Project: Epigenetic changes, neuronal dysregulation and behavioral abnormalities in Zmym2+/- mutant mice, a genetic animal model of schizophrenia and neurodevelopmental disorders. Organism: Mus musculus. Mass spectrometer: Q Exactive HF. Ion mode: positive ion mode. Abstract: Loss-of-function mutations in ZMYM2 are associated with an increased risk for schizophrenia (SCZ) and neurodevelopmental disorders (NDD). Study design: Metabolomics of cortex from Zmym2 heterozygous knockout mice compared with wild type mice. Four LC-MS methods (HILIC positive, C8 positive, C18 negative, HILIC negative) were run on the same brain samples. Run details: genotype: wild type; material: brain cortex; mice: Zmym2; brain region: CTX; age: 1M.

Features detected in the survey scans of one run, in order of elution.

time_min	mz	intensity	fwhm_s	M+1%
1.79	273.258	4.2e5	3	-
1.79	193.195	3.9e5	3	24
1.79	215.180	3.9e5	3	-
1.79	598.487	3.8e5	2	31
1.79	247.242	3.8e5	3	23
1.79	271.242	3.6e5	3	22
1.79	163.148	3.5e5	4	-
1.79	645.545	3.1e5	4	46
1.79	351.180	2.9e5	4	34
1.79	467.279	2.8e5	2	-
1.80	161.133	1.4e6	2	-
1.81	118.065	5.4e5	3	-
1.81	198.185	1.3e6	3	-
1.81	381.315	2.2e6	6	36
1.81	383.331	1.8e6	5	30
1.81	411.326	4.0e5	3	-
1.82	277.128	6.8e5	7	15
1.82	105.070	3.2e5	2	-
1.82	263.081	3.1e5	3	22
1.84	196.170	7.2e5	2	-
1.84	198.185	1.4e6	5	-
1.85	648.629	2.7e6	3	50
1.85	630.618	6.6e5	3	45
1.85	283.242	4.6e5	2	19
1.85	255.211	4.1e5	2	16
1.85	628.602	3.5e5	3	46
1.86	646.613	1.4e6	3	49
1.86	401.341	5.9e5	2	35
1.86	98.984	3.2e5	3	-
1.86	100.076	1.7e6	5	-
1.86	267.172	1.3e6	4	-
1.86	620.597	8.3e5	2	41
1.86	205.144	2.9e5	5	-
1.87	592.567	2.9e6	2	41
1.87	574.555	7.3e5	3	36
1.87	594.584	6.5e5	3	52
1.89	562.519	3.1e5	3	-
1.90	100.076	1.9e6	2	-
1.90	141.132	7.5e5	3	-
1.90	141.134	5.7e5	3	-
1.90	141.383	3.0e5	3	-
1.90	538.520	2.1e6	2	38
1.90	520.509	7.1e5	2	39
1.91	536.504	1.3e6	2	44
1.91	586.517	5.8e5	2	38
1.91	518.494	3.8e5	2	41
1.91	366.373	1.9e6	2	23
1.91	173.133	7.7e5	1	-
1.91	191.143	1.6e6	1	-
1.91	163.148	6.9e5	1	-
1.91	81.070	3.8e5	1	-
1.92	100.076	2.0e6	1	-
1.92	340.357	1.0e6	3	31
1.92	84.835	2.9e5	1	-
1.93	181.159	1.8e6	1	-
1.93	256.227	1.6e6	6	22
1.94	272.222	1.2e6	5	21
1.94	387.193	7.0e5	4	22
1.94	255.215	6.4e5	5	-
1.94	237.185	5.2e5	6	-
1.94	149.096	3.5e5	6	-
1.94	84.835	3.4e5	4	-
1.94	170.154	2.2e6	2	14
1.94	84.584	1.5e6	4	-
1.94	339.340	1.1e6	4	-
1.94	126.092	7.6e5	6	11
1.94	321.315	7.4e5	3	29
1.94	111.081	6.1e5	4	-
1.94	133.101	5.5e5	7	-
1.94	340.321	4.9e5	3	-
1.94	75.074	2.9e5	3	-
1.95	193.159	2.7e6	4	15
1.95	211.169	2.6e6	2	15
1.95	181.159	2.2e6	3	17
1.95	107.086	1.1e6	4	16
1.95	227.187	9.5e5	4	-
1.95	166.123	3.8e5	2	-
1.95	424.282	3.7e5	3	-
1.95	156.138	3.6e5	4	-
1.95	200.201	3.0e5	4	-
1.95	95.086	2.9e6	4	9
1.95	227.164	2.3e6	4	13
1.95	175.148	1.8e6	4	18
1.95	723.661	1.7e6	3	63
1.95	285.217	1.5e6	4	22
1.95	81.070	1.4e6	3	9
1.95	408.308	1.3e6	3	24
1.95	128.107	1.1e6	4	-
1.95	118.065	9.2e5	5	-
1.95	93.070	8.4e5	4	-
1.95	131.086	7.8e5	4	-
1.95	224.165	7.6e5	3	22
1.95	267.207	7.5e5	4	21
1.95	245.175	6.7e5	4	-
1.95	97.065	6.5e5	4	-
1.95	121.102	6.2e5	4	12
1.95	184.170	5.7e5	4	-
1.95	229.193	4.3e5	3	-
1.95	673.660	3.6e5	4	-
1.95	324.326	3.5e5	2	-
1.95	84.836	3.1e5	2	-
1.95	174.140	2.9e5	3	-
1.95	386.326	2.8e5	3	-
1.95	771.645	2.4e6	3	49
1.95	192.151	2.0e6	4	17
1.95	196.170	1.3e6	30	-
1.95	114.092	1.3e6	4	10
1.95	199.193	1.1e6	4	13
1.95	149.133	1.1e6	4	15
1.95	109.101	1.1e6	5	-
1.95	242.175	1.0e6	4	-
1.95	91.054	9.4e5	3	-
1.95	227.177	6.8e5	3	26
1.95	86.060	4.4e5	6	-
1.95	238.217	4.2e5	4	-
1.95	105.070	4.2e5	4	-
1.95	369.319	4.1e5	7	-
1.95	236.201	3.8e5	5	-
1.95	98.073	3.8e5	4	-
1.95	72.044	3.1e5	4	-
1.95	180.175	2.9e5	3	-
1.96	123.117	7.5e5	4	-
1.96	210.185	5.9e5	5	19
1.96	214.180	2.6e6	2	-
1.96	79.054	3.5e5	3	-
1.97	209.173	2.9e6	2	-
1.97	647.645	3.9e5	2	41
1.97	478.197	3.7e5	3	-
1.97	123.081	3.0e5	8	-
1.97	100.076	2.3e6	24	-
1.97	335.222	1.4e6	3	28
1.97	334.310	1.1e6	3	-
1.97	317.211	8.0e5	3	20
1.97	147.117	6.6e5	5	-
1.97	312.326	5.7e5	3	-
1.97	352.248	3.7e5	3	-
1.98	163.148	2.0e6	3	-
1.98	242.212	1.8e6	3	17
1.98	181.122	6.9e5	3	13
1.98	163.112	5.3e5	3	-
1.98	180.138	4.9e5	3	-
1.98	308.295	3.5e5	2	-
1.99	431.384	2.7e6	6	30
1.99	216.160	2.1e6	3	18
1.99	192.139	1.0e6	3	13
1.99	282.279	8.6e5	2	23
1.99	583.255	7.9e5	5	35
1.99	135.117	6.5e5	5	17
1.99	593.598	4.0e5	2	33
1.99	284.295	3.4e5	3	-
1.99	364.342	3.0e5	3	-
1.99	165.128	2.9e5	5	-
1.99	335.314	2.8e5	4	-
1.99	183.138	3.8e5	3	-
1.99	403.353	3.1e5	3	-
1.99	395.363	2.9e5	3	-
2.00	350.326	9.1e5	2	23
2.01	333.300	3.6e5	3	-
2.01	565.566	2.5e6	3	38
2.01	155.107	2.3e6	1	-
2.01	212.201	6.7e5	3	-
2.01	758.613	4.6e5	3	53
2.01	788.661	3.9e5	2	46
2.01	786.645	3.2e5	2	51
2.01	399.394	3.1e5	3	31
2.02	336.311	1.5e6	2	20
2.02	319.284	8.6e5	2	18
2.02	249.206	7.9e5	2	18
2.02	581.551	7.8e5	2	46
2.02	397.379	6.5e5	2	24
2.02	228.232	6.2e5	2	-
2.02	530.348	5.2e5	4	41
2.02	210.149	3.3e5	2	-
2.02	563.540	3.2e5	2	-
2.02	375.322	1.2e6	1	24
2.02	341.305	1.2e6	3	22
2.02	152.107	1.0e6	2	10
2.02	158.154	9.0e5	2	-
2.02	256.263	7.7e5	2	18
2.02	171.102	7.6e5	2	12
2.02	367.320	5.6e5	2	-
2.02	582.593	4.0e5	1	30
2.02	137.096	3.8e5	3	-
2.02	109.101	3.0e6	2	7
2.02	142.123	2.1e6	2	9
2.02	135.081	1.6e6	2	10
2.02	368.316	1.6e6	7	-
2.02	125.096	1.4e6	2	10
2.02	366.300	1.2e6	3	25
2.02	311.258	1.1e6	3	-
2.02	266.211	9.8e5	2	15
2.02	577.519	8.5e5	2	38
2.02	772.593	8.4e5	2	47
2.02	732.598	6.8e5	2	47
2.02	595.530	4.1e5	2	28
2.02	734.615	3.3e5	3	53
2.02	119.086	3.3e5	3	-
2.02	280.263	3.0e5	4	-
2.03	746.578	1.6e6	2	-
2.03	348.289	8.0e5	2	22
